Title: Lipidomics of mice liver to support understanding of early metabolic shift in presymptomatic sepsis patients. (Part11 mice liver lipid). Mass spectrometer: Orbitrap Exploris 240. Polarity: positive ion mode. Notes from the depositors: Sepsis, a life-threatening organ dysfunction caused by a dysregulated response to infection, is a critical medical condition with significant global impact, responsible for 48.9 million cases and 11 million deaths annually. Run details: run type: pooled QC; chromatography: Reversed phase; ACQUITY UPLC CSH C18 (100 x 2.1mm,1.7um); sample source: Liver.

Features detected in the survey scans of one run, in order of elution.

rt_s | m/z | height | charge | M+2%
797 | 767.676 | 5.0e5 | - | -
797 | 744.993 | 4.8e5 | - | -
798 | 1223.327 | 2.4e6 | 1 | 72
798 | 1222.325 | 1.8e6 | - | -
798 | 779.575 | 9.4e5 | - | -
798 | 834.613 | 9.3e5 | - | -
798 | 761.448 | 8.7e5 | - | -
798 | 843.244 | 7.8e5 | - | -
798 | 769.457 | 7.1e5 | - | -
798 | 758.004 | 6.7e5 | 3 | -
798 | 776.075 | 6.6e5 | - | -
798 | 857.633 | 6.5e5 | - | -
798 | 792.089 | 6.4e5 | - | -
798 | 794.584 | 6.3e5 | - | -
798 | 740.215 | 6.3e5 | - | -
798 | 763.009 | 5.9e5 | - | -
798 | 785.690 | 5.7e5 | - | -
798 | 810.847 | 5.5e5 | - | -
798 | 753.222 | 5.5e5 | 3 | -
798 | 824.983 | 5.1e5 | - | -
798 | 759.783 | 5.0e5 | - | -
798 | 784.020 | 4.6e5 | - | -
798 | 827.610 | 4.4e5 | - | -
799 | 759.563 | 1.2e6 | - | -
799 | 811.602 | 8.2e5 | - | -
799 | 797.714 | 7.9e5 | - | -
799 | 841.369 | 7.5e5 | - | -
799 | 819.726 | 7.0e5 | - | -
799 | 799.714 | 6.9e5 | - | -
799 | 770.902 | 6.8e5 | - | -
799 | 806.716 | 6.8e5 | - | -
799 | 772.678 | 6.7e5 | - | -
799 | 793.586 | 6.4e5 | - | -
799 | 806.846 | 6.3e5 | - | -
799 | 1118.222 | 6.1e5 | - | -
799 | 772.789 | 5.9e5 | - | -
799 | 779.130 | 5.8e5 | - | -
799 | 879.648 | 5.1e5 | - | -
799 | 1154.854 | 5.0e5 | - | -
799 | 845.121 | 4.7e5 | - | -
799 | 753.113 | 4.2e5 | - | -
799 | 772.578 | 1.3e6 | - | -
799 | 785.581 | 1.0e6 | - | -
799 | 783.910 | 9.3e5 | - | -
799 | 782.574 | 7.7e5 | - | -
799 | 777.459 | 6.8e5 | - | -
799 | 950.705 | 6.5e5 | - | -
799 | 792.028 | 6.3e5 | - | -
799 | 683.502 | 6.1e5 | - | -
799 | 796.919 | 5.5e5 | - | -
799 | 766.122 | 5.5e5 | 3 | -
799 | 1312.251 | 5.4e5 | - | -
799 | 754.669 | 5.3e5 | - | -
799 | 815.849 | 5.1e5 | - | -
800 | 667.527 | 1.2e6 | - | -
800 | 610.540 | 1.0e6 | - | -
800 | 983.259 | 8.3e5 | - | -
800 | 790.465 | 7.8e5 | - | -
800 | 819.483 | 7.4e5 | - | -
800 | 783.691 | 7.4e5 | - | -
800 | 778.911 | 7.1e5 | - | -
800 | 803.093 | 5.7e5 | - | -
800 | 837.617 | 5.6e5 | - | -
800 | 1183.874 | 5.4e5 | - | -
800 | 805.263 | 4.7e5 | - | -
800 | 809.596 | 4.6e5 | - | -
800 | 1179.194 | 4.3e5 | - | -
801 | 685.436 | 7.8e5 | - | -
801 | 835.615 | 7.2e5 | - | -
801 | 787.025 | 7.2e5 | - | -
801 | 775.574 | 6.4e5 | - | -
801 | 803.148 | 6.0e5 | 3 | -
801 | 782.466 | 5.9e5 | - | -
801 | 686.572 | 5.7e5 | - | -
801 | 785.359 | 5.3e5 | - | -
801 | 823.227 | 4.9e5 | - | -
801 | 605.585 | 4.3e5 | - | -
801 | 823.105 | 4.2e5 | - | -
801 | 755.112 | 4.0e5 | - | -
801 | 795.256 | 9.9e5 | 3 | -
801 | 565.567 | 9.8e5 | - | -
801 | 814.597 | 9.0e5 | - | -
801 | 819.604 | 7.8e5 | - | -
801 | 844.996 | 7.3e5 | - | -
801 | 638.656 | 7.0e5 | - | -
801 | 746.553 | 6.4e5 | - | -
801 | 785.465 | 6.4e5 | - | -
801 | 817.728 | 6.2e5 | - | -
801 | 793.475 | 6.0e5 | - | -
801 | 1254.190 | 6.0e5 | 1 | -
801 | 787.135 | 6.0e5 | - | -
801 | 806.480 | 5.9e5 | - | -
801 | 793.695 | 5.8e5 | - | -
801 | 808.151 | 5.7e5 | 3 | -
801 | 848.508 | 5.6e5 | - | -
801 | 837.496 | 5.5e5 | - | -
801 | 915.677 | 5.2e5 | - | -
801 | 962.316 | 5.0e5 | - | -
801 | 798.257 | 4.8e5 | - | -
801 | 798.477 | 4.6e5 | - | -
801 | 780.466 | 4.3e5 | - | -
801 | 895.297 | 3.3e5 | - | -
801 | 1212.893 | 3.0e5 | - | -
802 | 772.457 | 7.5e5 | - | -
802 | 796.698 | 7.3e5 | - | -
802 | 936.268 | 7.2e5 | 1 | -
802 | 765.571 | 7.0e5 | - | -
802 | 804.711 | 6.5e5 | - | -
802 | 808.041 | 6.2e5 | - | -
802 | 774.073 | 5.3e5 | - | -
802 | 782.022 | 4.3e5 | - | -
802 | 1240.264 | 3.7e5 | - | -
802 | 1049.155 | 2.8e6 | - | -
802 | 802.632 | 1.4e6 | 1 | -
802 | 1223.250 | 1.1e6 | - | -
802 | 864.642 | 7.0e5 | - | -
802 | 824.610 | 6.9e5 | 1 | -
802 | 773.584 | 6.7e5 | - | -
802 | 852.254 | 6.3e5 | - | -
802 | 793.252 | 4.7e5 | - | -
802 | 962.716 | 4.7e5 | - | -
802 | 927.689 | 3.9e5 | - | -
802 | 927.490 | 3.5e5 | - | -
802 | 1227.659 | 3.1e5 | - | -
803 | 1086.250 | 3.9e6 | 1 | 86
803 | 1139.255 | 3.6e6 | 1 | 12
803 | 1163.284 | 2.8e6 | - | -
803 | 758.222 | 2.6e6 | 1 | 53
803 | 1065.133 | 2.0e6 | 1 | 107
803 | 1132.275 | 1.3e6 | 1 | -
803 | 1027.180 | 1.2e6 | 1 | 80
803 | 1200.223 | 8.3e5 | - | -
803 | 840.650 | 7.9e5 | 1 | -
803 | 748.622 | 7.2e5 | - | -
803 | 1257.189 | 6.5e5 | 1 | -
803 | 985.732 | 4.8e5 | - | -
803 | 985.937 | 4.2e5 | - | -
803 | 997.341 | 3.9e5 | - | -
803 | 973.924 | 3.3e5 | - | -
803 | 1242.167 | 3.1e5 | - | -
804 | 1193.316 | 4.3e6 | - | -
804 | 1050.150 | 3.8e6 | 1 | 66
804 | 1165.283 | 1.9e6 | 1 | 28
804 | 662.572 | 1.8e6 | 1 | -
804 | 1195.313 | 1.4e6 | - | -
804 | 804.592 | 1.3e6 | 1 | -
804 | 1179.297 | 1.2e6 | - | -
804 | 794.312 | 6.9e5 | - | -
804 | 863.142 | 6.5e5 | - | -
804 | 1008.749 | 6.0e5 | - | -
804 | 997.142 | 5.8e5 | - | -
804 | 833.615 | 4.0e5 | 3 | -
804 | 1031.174 | 3.6e5 | - | -
804 | 780.589 | 8.7e5 | - | -
804 | 1070.215 | 7.8e5 | 1 | -
804 | 937.127 | 7.6e5 | - | -
804 | 938.127 | 7.3e5 | 1 | -
804 | 1091.248 | 7.3e5 | - | -
804 | 1020.557 | 5.7e5 | - | -
804 | 668.531 | 5.7e5 | - | -
804 | 1008.949 | 5.6e5 | - | -
804 | 800.671 | 4.7e5 | - | -
804 | 1032.169 | 4.6e5 | - | -
804 | 1020.758 | 4.6e5 | - | -
804 | 1099.215 | 4.3e5 | - | -
804 | 725.974 | 3.9e5 | - | -
805 | 817.193 | 1.4e6 | - | -
805 | 952.302 | 1.2e6 | 1 | 58
805 | 819.192 | 1.0e6 | 1 | -
805 | 1237.264 | 8.9e5 | - | -
805 | 800.266 | 8.8e5 | 1 | 62
805 | 1011.166 | 6.6e5 | - | -
805 | 1150.310 | 5.8e5 | - | -
805 | 671.223 | 4.9e5 | - | -
805 | 1256.281 | 4.6e5 | - | -
805 | 368.425 | 4.6e5 | - | -
805 | 804.487 | 4.5e5 | - | -
805 | 1268.242 | 4.5e5 | - | -
805 | 1148.314 | 4.5e5 | 1 | -
805 | 1161.266 | 4.2e5 | - | -
805 | 733.980 | 3.6e5 | - | -
806 | 1031.965 | 4.3e5 | - | -
806 | 750.706 | 4.2e5 | - | -
806 | 1227.325 | 3.9e5 | - | -
806 | 1118.350 | 3.5e5 | - | -
806 | 1043.573 | 3.1e5 | - | -
806 | 1272.237 | 3.1e5 | - | -
806 | 834.224 | 3.0e5 | - | -
806 | 1034.380 | 3.2e6 | 1 | 87
806 | 1043.975 | 4.6e5 | - | -
806 | 872.649 | 4.0e5 | - | -
806 | 1055.384 | 3.8e5 | - | -
806 | 786.601 | 3.3e5 | - | -
806 | 866.662 | 3.0e5 | - | -
807 | 774.637 | 6.1e5 | 1 | -
808 | 1078.800 | 5.3e5 | - | -
808 | 783.875 | 4.3e5 | - | -
808 | 728.265 | 4.2e5 | - | -
808 | 1078.601 | 4.1e5 | - | -
808 | 1067.191 | 4.1e5 | - | -
808 | 911.678 | 3.7e5 | - | -
808 | 832.293 | 3.3e5 | - | -
808 | 904.333 | 2.9e5 | - | -
808 | 851.270 | 1.0e6 | 1 | -
808 | 930.691 | 5.0e5 | - | -
808 | 1211.272 | 5.0e5 | - | -
808 | 1329.218 | 4.4e5 | - | -
808 | 784.015 | 3.9e5 | - | -
808 | 580.567 | 3.9e5 | - | -
808 | 1102.018 | 3.3e5 | - | -
808 | 710.518 | 3.2e5 | - | -
808 | 1401.298 | 3.1e5 | - | -
808 | 350.892 | 3.0e5 | - | -
808 | 905.334 | 2.9e5 | - | -
809 | 1011.251 | 1.8e6 | - | -
809 | 1010.250 | 1.4e6 | - | -
809 | 877.159 | 1.1e6 | - | -
809 | 1175.284 | 9.6e5 | - | -
809 | 1155.182 | 7.6e5 | 1 | -
809 | 792.305 | 6.6e5 | - | -
809 | 1078.398 | 5.5e5 | - | -
809 | 1090.012 | 5.5e5 | - | -
809 | 882.155 | 5.2e5 | - | -
809 | 880.160 | 5.1e5 | - | -
809 | 778.579 | 4.3e5 | - | -
809 | 911.515 | 4.0e5 | 3 | -
809 | 1025.263 | 3.7e5 | - | -
809 | 1113.226 | 3.5e5 | - | -
809 | 440.358 | 2.9e5 | - | -
810 | 1118.222 | 2.4e6 | 1 | 90
810 | 1176.292 | 2.2e6 | 1 | 71
810 | 1084.344 | 1.8e6 | 1 | 102
810 | 1140.209 | 1.5e6 | 1 | 75
810 | 1180.299 | 7.7e5 | - | -
810 | 950.202 | 7.2e5 | - | -
810 | 1174.286 | 7.2e5 | - | -
810 | 803.250 | 4.6e5 | 1 | -
810 | 921.185 | 3.6e5 | - | -
810 | 1168.282 | 3.2e5 | - | -
810 | 1282.295 | 3.1e5 | 1 | -
810 | 664.458 | 1.1e6 | - | -
810 | 1148.251 | 6.4e5 | - | -
810 | 1125.033 | 5.2e5 | - | -
810 | 802.248 | 5.0e5 | - | -
810 | 741.195 | 3.8e5 | - | -
811 | 548.504 | 1.6e6 | 1 | -
811 | 824.652 | 1.1e6 | 1 | -
811 | 624.556 | 6.3e5 | - | -
811 | 629.512 | 6.0e5 | - | -
811 | 1344.240 | 5.0e5 | - | -
811 | 569.433 | 4.6e5 | - | -
811 | 808.890 | 4.3e5 | - | -
811 | 964.781 | 4.0e5 | - | -
811 | 850.669 | 4.0e5 | - | -
812 | 818.194 | 4.1e6 | 1 | 41
812 | 980.332 | 4.1e6 | 1 | 71
812 | 862.287 | 3.9e6 | 1 | 66
812 | 998.290 | 3.5e6 | 1 | 66
812 | 945.200 | 3.2e6 | 1 | 93
812 | 931.221 | 2.3e6 | 1 | 34
812 | 930.223 | 2.2e6 | - | -
812 | 929.222 | 2.1e6 | - | -
812 | 708.511 | 1.9e6 | - | -
812 | 707.500 | 1.6e6 | - | -
812 | 1284.276 | 1.2e6 | 1 | -
812 | 951.288 | 1.2e6 | - | -
812 | 950.285 | 1.1e6 | - | -
812 | 1297.341 | 9.3e5 | 1 | 95
812 | 1446.157 | 8.6e5 | 1 | -
812 | 1225.247 | 7.8e5 | - | -
812 | 1193.240 | 6.9e5 | - | -
812 | 1296.345 | 6.4e5 | - | -
812 | 1340.334 | 5.8e5 | 1 | -
812 | 1215.149 | 4.9e5 | 1 | -
812 | 1372.360 | 4.7e5 | - | -
812 | 1104.194 | 4.5e5 | 1 | -
812 | 938.283 | 4.5e5 | - | -
812 | 1192.241 | 4.4e5 | - | -
812 | 1202.173 | 4.1e5 | - | -
812 | 1314.304 | 3.7e5 | - | -
812 | 438.379 | 3.0e5 | - | -
812 | 686.572 | 4.2e6 | 1 | -
812 | 691.528 | 3.4e6 | 1 | -
812 | 288.922 | 8.4e5 | - | -
812 | 1238.264 | 7.6e5 | - | -
812 | 825.188 | 4.4e5 | - | -
812 | 665.460 | 3.5e5 | - | -
812 | 468.390 | 3.1e5 | - | -
813 | 1060.255 | 4.0e6 | 1 | -
813 | 1386.194 | 1.1e6 | 1 | -
813 | 1270.238 | 7.8e5 | - | -
814 | 908.280 | 3.5e6 | 1 | 51
814 | 1058.255 | 3.5e6 | 1 | -
814 | 993.331 | 1.9e6 | - | -
814 | 1114.313 | 1.3e6 | - | -
814 | 1208.275 | 7.7e5 | - | -
814 | 1063.257 | 6.1e5 | - | -
814 | 1346.239 | 6.0e5 | - | -
814 | 967.448 | 3.2e6 | - | -
814 | 889.233 | 3.1e6 | 1 | 78
814 | 967.187 | 3.1e6 | 1 | -
814 | 1007.344 | 1.7e6 | - | -
814 | 992.332 | 1.2e6 | - | -
814 | 709.515 | 1.2e6 | - | -
814 | 1236.265 | 9.0e5 | - | -
814 | 1196.305 | 8.0e5 | - | -
814 | 241.583 | 7.3e5 | - | -
815 | 892.298 | 4.1e6 | 1 | 93
815 | 903.655 | 1.5e6 | - | -
816 | 1172.340 | 4.6e6 | - | -
816 | 1146.112 | 3.9e6 | - | -
816 | 429.089 | 2.8e6 | - | -
816 | 371.101 | 2.4e6 | - | -
816 | 1131.303 | 2.1e6 | - | -
816 | 225.043 | 1.9e6 | - | -
816 | 308.026 | 1.9e6 | - | -
816 | 287.086 | 1.9e6 | - | -
816 | 227.449 | 1.8e6 | - | -
816 | 1199.335 | 1.7e6 | - | -
816 | 415.037 | 1.4e6 | - | -
816 | 281.051 | 1.3e6 | - | -
816 | 227.022 | 1.1e6 | - | -
817 | 1148.543 | 4.6e6 | - | -
817 | 1146.543 | 4.0e6 | - | -
817 | 1371.364 | 2.9e6 | 1 | 87
817 | 286.587 | 2.7e6 | - | -
817 | 356.070 | 2.5e6 | - | -
817 | 286.837 | 2.2e6 | - | -
817 | 1203.480 | 2.1e6 | - | -
817 | 287.077 | 1.9e6 | - | -
817 | 286.577 | 1.8e6 | - | -
817 | 286.827 | 1.7e6 | - | -
817 | 341.018 | 1.6e6 | - | -
817 | 445.120 | 1.6e6 | - | -
817 | 266.999 | 1.2e6 | - | -
817 | 1250.283 | 4.3e6 | 1 | -
817 | 1160.341 | 1.5e6 | - | -
818 | 980.333 | 3.4e6 | - | -
818 | 952.301 | 2.9e6 | - | -
818 | 1000.287 | 1.6e6 | - | -
819 | 586.541 | 3.1e6 | - | -
819 | 982.331 | 2.7e6 | - | -
819 | 1118.223 | 2.1e6 | 1 | 96
819 | 551.503 | 2.1e6 | - | -
819 | 1298.341 | 2.0e6 | 1 | -
819 | 1160.003 | 1.8e6 | 1 | -
819 | 945.200 | 8.9e5 | - | -
819 | 1143.209 | 7.9e5 | - | -
819 | 816.648 | 3.1e6 | 1 | 17
819 | 1162.280 | 3.1e6 | 1 | -
819 | 607.470 | 3.0e6 | 1 | -
819 | 1176.293 | 2.2e6 | - | -
819 | 1178.284 | 2.1e6 | 1 | -
819 | 1296.342 | 1.9e6 | - | -
819 | 998.288 | 1.3e6 | - | -
819 | 1140.208 | 1.1e6 | - | -
819 | 1156.184 | 1.1e6 | 1 | 61
819 | 1117.228 | 8.9e5 | - | -
819 | 1175.285 | 7.1e5 | - | -
819 | 482.405 | 3.6e5 | - | -
820 | 1141.204 | 1.3e6 | - | -
820 | 1026.284 | 3.9e5 | - | -
820 | 1282.293 | 3.1e5 | 1 | -
821 | 722.528 | 1.5e6 | 1 | -
821 | 1186.019 | 9.8e5 | - | -
821 | 1086.344 | 8.3e5 | - | -
821 | 1224.249 | 7.2e5 | 1 | -
821 | 1102.196 | 4.6e5 | - | -
821 | 843.666 | 3.5e5 | - | -
821 | 1201.177 | 3.1e5 | - | -
821 | 1268.254 | 9.7e5 | - | -
821 | 1267.259 | 6.6e5 | - | -
821 | 1324.317 | 4.3e5 | 1 | 83
821 | 912.272 | 4.3e5 | - | -
821 | 1265.341 | 4.0e5 | - | -
822 | 1442.256 | 4.2e6 | 1 | -
822 | 1212.034 | 2.9e6 | 1 | 34
822 | 654.603 | 2.0e6 | 1 | -
822 | 1414.222 | 1.1e6 | 1 | -
822 | 641.590 | 9.8e5 | - | -
822 | 595.530 | 9.3e5 | 1 | -
822 | 313.274 | 7.7e5 | - | -
822 | 548.504 | 6.8e5 | - | -
822 | 1270.246 | 6.7e5 | - | -
822 | 1428.238 | 6.3e5 | 1 | -
822 | 668.619 | 5.0e5 | - | -
822 | 679.482 | 4.8e5 | - | -
822 | 371.241 | 4.3e5 | - | -
822 | 747.469 | 3.6e5 | - | -
823 | 680.480 | 2.1e6 | 1 | 13
823 | 664.457 | 1.7e6 | - | -
823 | 577.518 | 1.4e6 | 1 | -
823 | 1262.047 | 9.4e5 | 1 | -
823 | 1347.237 | 6.2e5 | - | -
823 | 1402.302 | 4.8e5 | 1 | -
823 | 964.780 | 3.2e5 | - | -
823 | 1409.119 | 3.1e5 | 1 | -
823 | 690.603 | 2.0e6 | 1 | -
823 | 704.619 | 1.7e6 | 1 | -
823 | 1174.285 | 5.3e5 | - | -
